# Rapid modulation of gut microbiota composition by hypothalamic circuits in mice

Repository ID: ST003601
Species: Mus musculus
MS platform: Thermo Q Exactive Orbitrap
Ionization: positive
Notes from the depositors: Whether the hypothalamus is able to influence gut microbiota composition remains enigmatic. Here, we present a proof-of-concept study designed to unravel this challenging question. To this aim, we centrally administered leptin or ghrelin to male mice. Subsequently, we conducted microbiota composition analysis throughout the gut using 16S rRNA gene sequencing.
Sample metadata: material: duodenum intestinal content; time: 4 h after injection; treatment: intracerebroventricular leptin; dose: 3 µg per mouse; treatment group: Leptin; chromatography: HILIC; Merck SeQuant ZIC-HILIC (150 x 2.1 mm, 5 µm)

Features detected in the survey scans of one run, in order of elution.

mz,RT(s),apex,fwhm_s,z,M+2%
130.0651,1687,3.4e4,173,-,-
135.0790,1687,3.3e4,99,-,-
73.0284,1687,3.3e4,208,-,-
76.0394,1691,5.2e5,22,-,-
60.0811,1691,3.8e5,26,1,-
66.0340,1691,2.4e5,131,-,-
172.9563,1691,1.8e5,202,-,-
108.0575,1691,1.4e5,717,-,-
114.0624,1691,1.3e5,55,-,-
114.0621,1691,1.1e5,93,-,-
181.8993,1691,6.5e4,150,-,-
181.0971,1691,4.3e4,90,-,-
164.0919,1691,3.6e4,32,-,-
149.0710,1691,3.6e4,372,-,-
154.0610,1691,3.4e4,176,-,-
441.3397,1691,3.3e4,575,-,-
213.1233,1691,3.3e4,218,-,-
369.2631,1691,3.2e4,19,-,-
130.1590,1694,6.8e5,90,-,-
108.0682,1694,6.4e5,48,-,-
62.0603,1694,4.8e5,151,-,-
79.9898,1694,4.6e5,118,-,-
83.0398,1694,3.3e5,29,-,-
184.9330,1694,1.6e5,183,-,-
174.9533,1694,6.3e4,227,-,-
141.0481,1694,3.8e4,112,-,-
117.0658,1694,3.5e4,254,-,-
116.0706,1697,1.7e6,13,-,-
94.0525,1697,5.6e5,144,1,-
186.9299,1697,9.0e4,183,-,-
81.0251,1697,6.1e4,170,-,-
214.1548,1697,3.5e4,112,-,-
60.0447,1700,6.8e5,48,-,-
164.9673,1700,4.3e4,221,-,-
77.0912,1703,3.3e4,74,-,-
82.0526,1707,7.3e4,13,-,-
116.0706,1710,1.7e6,13,-,-
72.0809,1710,5.5e5,26,-,-
74.0965,1713,8.1e5,51,-,-
82.0481,1719,8.2e5,42,1,-
